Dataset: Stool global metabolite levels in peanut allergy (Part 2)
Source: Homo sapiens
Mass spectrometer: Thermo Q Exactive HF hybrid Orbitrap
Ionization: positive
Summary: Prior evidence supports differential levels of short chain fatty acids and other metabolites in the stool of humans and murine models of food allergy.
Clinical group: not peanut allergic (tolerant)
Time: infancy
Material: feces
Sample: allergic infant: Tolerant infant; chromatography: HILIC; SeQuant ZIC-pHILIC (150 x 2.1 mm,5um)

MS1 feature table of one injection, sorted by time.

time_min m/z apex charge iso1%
9.13 144.6055 2.3e5 - -
9.13 117.8058 1.6e5 - -
9.13 118.3683 1.2e5 - -
9.13 252.0961 1.2e5 - -
9.13 284.0975 1.2e5 - -
9.13 215.1036 1.2e5 - -
9.15 310.1747 5.1e5 - -
9.15 206.1032 4.2e5 - -
9.15 331.2322 3.4e5 - -
9.15 599.1830 2.8e5 1 17
9.15 335.1798 2.3e5 - -
9.15 361.2464 2.2e5 - -
9.15 147.0845 2.0e5 - -
9.15 243.1353 1.9e5 - -
9.15 128.0709 1.8e5 - -
9.15 72.0704 1.8e5 - -
9.15 536.2914 1.7e5 - -
9.15 123.0973 1.5e5 - -
9.15 247.1104 1.0e5 - -
9.15 96.0816 1.0e5 - -
9.15 634.2862 9.9e4 - -
9.15 306.1490 9.8e4 - -
9.17 599.1779 2.6e5 1 19
9.17 339.1781 2.3e5 - -
9.17 274.0907 2.0e5 - -
9.17 344.1358 1.7e5 - -
9.17 283.1248 1.7e5 - -
9.17 239.1036 1.4e5 - -
9.17 217.0968 9.9e4 - -
9.20 173.0925 3.9e5 - -
9.20 171.1132 3.3e5 - -
9.20 344.1322 2.2e5 - -
9.20 347.0966 2.1e5 - -
9.20 220.1169 2.0e5 - -
9.20 166.0868 1.9e5 - -
9.20 174.1127 1.6e5 - -
9.20 227.1019 1.6e5 - -
9.20 374.1678 1.5e5 - -
9.20 359.0919 1.5e5 - -
9.20 262.1390 1.5e5 - -
9.20 335.1830 1.4e5 - -
9.20 304.1879 1.3e5 - -
9.20 317.6476 1.1e5 - -
9.20 164.0742 1.1e5 - -
9.23 190.1081 4.8e5 1 8
9.23 86.0970 2.9e5 - -
9.23 139.0183 2.5e5 - -
9.23 318.1644 2.5e5 - -
9.23 594.2238 2.1e5 - -
9.23 134.0580 2.0e5 - -
9.23 204.1223 1.8e5 - -
9.23 261.1988 1.6e5 - -
9.23 251.1422 1.6e5 - -
9.23 100.0763 1.5e5 - -
9.23 224.1139 1.5e5 - -
9.23 164.0671 1.4e5 - -
9.23 416.2597 1.4e5 - -
9.23 224.0587 1.3e5 - -
9.23 262.1408 1.2e5 - -
9.23 311.1780 1.2e5 - -
9.23 226.1177 1.1e5 - -
9.25 116.0480 4.3e5 - -
9.25 236.1140 1.8e5 - -
9.25 199.0700 1.7e5 - -
9.25 204.1420 1.3e5 - -
9.25 180.0866 1.1e5 - -
9.25 265.1152 9.6e4 - -
9.28 211.0722 5.6e5 1 7
9.28 184.0608 5.4e5 - -
9.28 190.1071 4.5e5 - -
9.28 345.2260 3.3e5 - -
9.28 133.0892 2.7e5 - -
9.28 279.1021 2.6e5 - -
9.28 204.1240 2.1e5 - -
9.28 148.0972 2.1e5 - -
9.28 169.0977 1.9e5 - -
9.28 274.0932 1.7e5 - -
9.28 227.1032 1.6e5 - -
9.28 342.1412 1.6e5 - -
9.28 224.1117 1.5e5 - -
9.28 254.1365 1.3e5 - -
9.28 226.1195 1.2e5 - -
9.28 359.0881 1.2e5 - -
9.30 211.0703 3.8e5 1 11
9.30 133.5846 1.9e5 - -
9.30 152.1283 1.7e5 - -
9.30 130.6023 1.6e5 - -
9.30 215.1386 1.4e5 - -
9.30 416.2631 1.1e5 - -
9.30 249.1260 9.7e4 - -
9.33 388.2532 3.0e5 - -
9.33 455.1846 2.8e5 1 34
9.33 279.0999 2.3e5 - -
9.33 273.1089 2.1e5 - -
9.33 71.0692 1.8e5 - -
9.33 283.1276 1.3e5 - -
9.35 116.0578 3.4e5 - -
9.35 122.0602 3.4e5 - -
9.35 345.2228 3.3e5 1 30
9.35 122.1083 2.7e5 - -
9.35 455.1901 2.4e5 1 40
9.35 228.0335 2.4e5 - -
9.35 121.0877 1.9e5 - -
9.35 285.0815 1.4e5 - -
9.35 90.0919 1.4e5 - -
9.35 100.1126 1.1e5 - -
9.35 270.0961 9.8e4 - -
9.38 115.7742 3.9e5 - -
9.38 116.3689 3.7e5 - -
9.38 116.0837 2.7e5 - -
9.38 123.0408 2.1e5 - -
9.38 211.1052 1.4e5 - -
9.38 273.1064 1.2e5 - -
9.38 302.1226 1.2e5 - -
9.38 304.1856 1.1e5 - -
9.41 231.1329 5.4e5 - -
9.41 231.1347 4.9e5 - -
9.41 156.0772 3.9e5 - -
9.41 200.1037 2.8e5 - -
9.41 477.1719 2.7e5 1 20
9.41 123.0405 2.5e5 - -
9.41 100.0762 2.3e5 - -
9.41 198.0883 2.3e5 - -
9.41 200.1022 2.2e5 - -
9.41 262.1492 2.1e5 - -
9.41 115.7974 1.9e5 - -
9.41 237.1467 1.6e5 - -
9.41 337.1587 1.6e5 - -
9.41 228.0313 1.6e5 - -
9.41 354.2830 1.5e5 - -
9.41 288.1059 1.5e5 - -
9.41 288.1091 1.3e5 - -
9.41 116.3456 1.3e5 - -
9.41 279.1282 1.2e5 - -
9.41 178.0906 1.2e5 - -
9.41 171.0953 1.1e5 - -
9.43 75.0763 5.5e5 - -
9.43 148.0972 4.3e5 - -
9.43 198.0896 4.2e5 1 7
9.43 477.1668 3.1e5 1 17
9.43 86.0971 2.4e5 - -
9.43 116.3679 2.4e5 - -
9.43 202.0719 2.3e5 - -
9.43 240.0943 2.2e5 - -
9.43 296.1353 2.2e5 - -
9.43 275.1613 2.2e5 - -
9.43 327.1594 2.1e5 - -
9.43 237.1486 1.9e5 - -
9.43 201.0874 1.2e5 - -
9.43 285.0845 1.2e5 - -
9.43 354.2869 1.1e5 - -
9.43 131.0899 1.0e5 - -
9.45 275.1584 2.8e5 - -
9.45 240.0966 2.7e5 - -
9.45 169.0974 2.3e5 - -
9.45 121.0879 2.2e5 - -
9.45 327.1564 2.0e5 - -
9.45 296.1323 1.9e5 - -
9.45 337.1617 1.6e5 - -
9.45 313.1493 1.5e5 - -
9.45 202.0702 1.2e5 - -
9.45 146.9805 1.2e5 - -
9.45 389.2010 1.1e5 - -
9.45 196.0609 9.8e4 - -
9.47 122.0608 3.2e5 - -
9.47 190.1259 2.4e5 - -
9.47 125.0602 1.7e5 - -
9.50 270.1194 4.7e5 - -
9.50 156.0773 3.4e5 - -
9.50 116.0578 2.8e5 - -
9.50 275.0750 2.1e5 - -
9.50 211.1059 1.5e5 - -
9.50 219.1178 1.5e5 - -
9.50 214.0900 1.4e5 - -
9.50 253.1308 1.2e5 - -
9.50 304.1494 1.1e5 - -
9.50 348.1760 1.1e5 - -
9.50 170.0525 1.1e5 - -
9.52 147.0443 3.1e5 - -
9.52 242.1568 2.8e5 - -
9.52 157.0978 1.7e5 - -
9.52 214.1176 1.5e5 - -
9.52 171.0898 1.3e5 - -
9.52 313.1519 1.2e5 - -
9.52 349.1901 1.1e5 - -
9.52 381.1858 9.7e4 - -
9.55 182.1254 4.5e5 - -
9.55 270.1169 4.2e5 1 18
9.55 91.0548 3.1e5 - -
9.55 606.1873 2.9e5 1 39
9.55 198.1973 2.4e5 - -
9.55 160.1334 2.3e5 - -
9.55 275.0721 2.3e5 - -
9.55 259.0936 2.2e5 - -
9.55 266.1246 1.8e5 - -
9.55 204.0987 1.8e5 - -
9.55 191.1051 1.5e5 - -
9.55 214.1192 1.5e5 - -
9.55 153.0763 1.0e5 - -
9.55 191.6262 1.0e5 - -
9.57 147.0446 3.5e5 - -
9.57 218.1395 3.0e5 - -
9.57 169.0975 3.0e5 - -
9.57 266.1221 2.6e5 - -
9.57 166.0581 2.3e5 - -
9.57 259.0910 2.1e5 - -
9.57 166.0867 1.9e5 - -
9.57 158.0814 1.3e5 - -
9.57 270.1071 1.2e5 - -
9.57 342.1417 1.2e5 - -
9.57 173.1161 1.2e5 - -
9.57 181.4985 9.7e4 - -
9.60 162.0764 4.3e5 - -
9.60 225.0878 3.8e5 - -
9.60 288.1929 3.8e5 - -
9.60 300.3434 3.7e5 - -
9.60 171.1131 3.6e5 - -
9.60 218.1377 2.2e5 - -
9.60 91.0551 2.1e5 - -
9.60 174.0853 2.0e5 - -
9.60 322.1478 2.0e5 - -
9.60 173.0563 1.9e5 - -
9.60 156.0659 1.8e5 - -
9.60 322.1513 1.7e5 - -
9.60 208.6345 1.5e5 - -
9.60 371.1827 1.5e5 - -
9.60 402.2447 1.5e5 - -
9.60 288.1175 1.5e5 - -
9.60 375.2370 1.4e5 - -
9.60 305.1323 1.4e5 - -
9.60 145.0997 1.4e5 - -
9.60 155.0705 1.3e5 - -
9.60 286.1281 1.2e5 - -
9.60 417.2470 1.1e5 - -
9.60 569.2141 1.0e5 - -
9.62 306.1580 5.3e5 1 18
9.62 308.1323 5.2e5 1 19
9.62 119.0495 4.3e5 - -
9.62 178.1078 3.5e5 - -
9.62 175.0579 3.4e5 - -
9.62 223.1003 2.8e5 - -
9.62 259.1280 2.5e5 - -
9.62 86.0971 2.4e5 - -
9.62 164.0672 2.2e5 - -
9.62 202.0828 2.1e5 - -
9.62 250.1273 2.1e5 - -
9.62 199.0697 2.0e5 - -
9.62 379.1687 1.9e5 - -
9.62 229.0805 1.7e5 - -
9.62 212.0554 1.7e5 - -
9.62 255.1066 1.5e5 - -
9.62 95.0497 1.4e5 - -
9.62 214.0702 1.4e5 - -
9.62 143.0819 1.4e5 - -
9.62 204.1236 1.4e5 - -
9.62 159.1131 1.2e5 - -
9.62 403.1688 1.2e5 - -
9.62 262.1280 1.2e5 - -
9.62 270.1047 1.1e5 - -
9.62 280.1378 1.0e5 - -
9.62 191.1056 9.7e4 - -
9.65 306.1606 5.4e5 1 17
9.65 308.1354 4.9e5 1 21
9.65 288.1901 3.7e5 - -
9.65 245.1508 2.9e5 - -
9.65 298.1124 2.9e5 - -
9.65 223.1014 2.7e5 - -
9.65 214.0909 2.6e5 - -
9.65 388.2575 2.3e5 - -
9.65 375.2333 2.2e5 - -
9.65 188.1215 2.2e5 - -
9.65 322.1857 1.9e5 - -
9.65 234.0979 1.9e5 - -
9.65 294.1792 1.9e5 - -
9.65 214.0718 1.8e5 - -
9.65 247.1646 1.5e5 - -
9.65 171.1493 1.5e5 - -
9.65 299.1225 1.4e5 - -
9.65 226.0451 1.3e5 - -
9.65 258.0960 1.2e5 - -
9.65 255.1333 1.2e5 - -
9.65 223.1077 1.2e5 - -
9.65 291.1537 1.0e5 - -
9.65 368.1542 9.8e4 - -
9.65 397.1346 9.6e4 - -
9.67 231.1600 5.9e5 - -
9.67 250.1294 1.8e5 - -
9.67 305.1358 1.2e5 - -
9.67 176.5845 1.1e5 - -
9.67 322.1891 1.1e5 - -
9.67 230.1018 1.1e5 - -
9.67 258.0985 1.1e5 - -
9.67 175.0797 1.0e5 - -
9.67 210.0765 1.0e5 - -
9.69 245.1482 2.9e5 - -
9.69 243.1096 2.9e5 - -
9.69 203.1397 2.3e5 - -
9.69 190.1273 1.9e5 - -
9.69 294.1815 1.7e5 - -
9.69 228.3320 1.6e5 - -
9.69 226.0813 1.5e5 - -
9.69 274.0927 1.5e5 - -
9.69 158.0818 1.5e5 - -
9.69 229.0805 1.4e5 - -
9.69 228.3351 1.3e5 - -
9.69 264.1432 1.3e5 - -
9.69 174.1184 1.3e5 - -
9.69 242.1124 1.3e5 - -
9.69 192.1232 1.2e5 - -
9.69 229.9792 1.2e5 - -
9.69 226.1198 9.9e4 - -
9.72 213.0983 5.6e5 - -
9.72 236.1123 5.3e5 - -
9.72 205.0894 2.5e5 - -
9.72 288.1202 1.8e5 - -
9.72 218.1585 1.5e5 - -
9.72 256.0075 1.5e5 - -
9.72 194.6314 1.4e5 - -
9.72 317.1328 1.3e5 - -
9.72 134.0531 1.2e5 - -
9.72 190.0964 1.1e5 - -
9.72 325.0509 1.0e5 - -
9.74 186.0764 4.4e5 - -
9.74 226.0833 3.1e5 - -
9.74 232.1169 2.8e5 - -
9.74 298.1150 1.9e5 - -
9.74 232.1731 1.8e5 - -
9.74 242.1146 1.6e5 - -
9.74 233.0624 1.5e5 - -
9.74 252.6421 1.4e5 - -
9.74 247.1664 1.4e5 - -
9.74 143.0819 1.4e5 - -
9.74 128.0711 1.3e5 - -
9.74 264.1454 1.2e5 - -
9.74 299.1252 1.2e5 - -
9.74 223.0183 1.0e5 - -
9.74 232.1620 9.8e4 - -
9.74 219.1229 9.6e4 - -
9.77 245.1123 6.0e5 - -
9.77 144.9827 4.2e5 - -
9.77 168.5926 3.3e5 - -
9.77 243.1080 3.3e5 - -
9.77 160.1087 2.8e5 - -
9.77 227.1031 2.1e5 - -
9.77 213.1232 1.8e5 - -
9.77 90.0919 1.6e5 - -
9.77 229.9822 1.5e5 - -
9.77 234.0964 1.5e5 - -
9.77 282.1172 1.4e5 - -
9.77 323.1820 1.4e5 - -
9.77 161.0446 1.3e5 - -
9.77 168.0656 1.1e5 - -
9.77 254.1240 1.1e5 - -
9.77 228.1079 1.0e5 - -
9.77 97.9918 9.9e4 - -
9.77 334.1596 9.6e4 - -
9.80 150.0587 3.2e5 - -
9.80 234.0762 2.5e5 - -
9.80 123.0408 2.5e5 - -
9.80 134.1094 1.5e5 - -
9.80 190.1912 1.5e5 - -
9.80 115.0393 1.3e5 - -
9.80 97.0288 1.2e5 - -
9.80 351.1266 1.1e5 - -
9.80 128.0766 1.0e5 - -
9.80 275.1226 9.6e4 - -
9.82 278.1543 6.4e5 1 24
9.82 278.1520 6.3e5 1 24
9.82 245.1143 5.6e5 - -
9.82 192.0867 5.0e5 - -
9.82 161.0920 2.6e5 - -
9.82 318.1675 2.1e5 - -
9.82 138.0552 2.0e5 - -
9.82 100.0763 1.5e5 - -
9.82 202.2279 1.4e5 - -
9.82 237.1234 1.2e5 - -
9.82 166.1080 1.1e5 - -
9.84 143.0342 2.4e5 - -
9.84 249.6185 2.2e5 - -
9.84 146.9807 2.2e5 - -
9.84 132.0659 1.6e5 - -
9.84 255.1443 1.4e5 - -
9.84 152.0708 1.4e5 - -
9.86 135.1019 5.0e5 - -
9.86 207.0984 3.7e5 - -
9.86 130.0867 2.8e5 - -
9.86 159.1134 2.6e5 - -
9.86 152.1284 2.6e5 - -
9.86 248.1138 2.2e5 - -
9.86 144.0657 1.9e5 - -
9.86 389.2415 1.8e5 - -
9.86 141.0660 1.7e5 - -
9.86 86.3586 1.5e5 - -
9.86 77.9388 1.3e5 - -
9.86 344.1552 1.2e5 - -
9.89 247.0587 6.1e5 - -
9.89 247.0565 5.1e5 - -
9.89 374.2379 3.1e5 - -
9.89 166.0864 3.1e5 - -
9.89 144.9826 3.1e5 - -
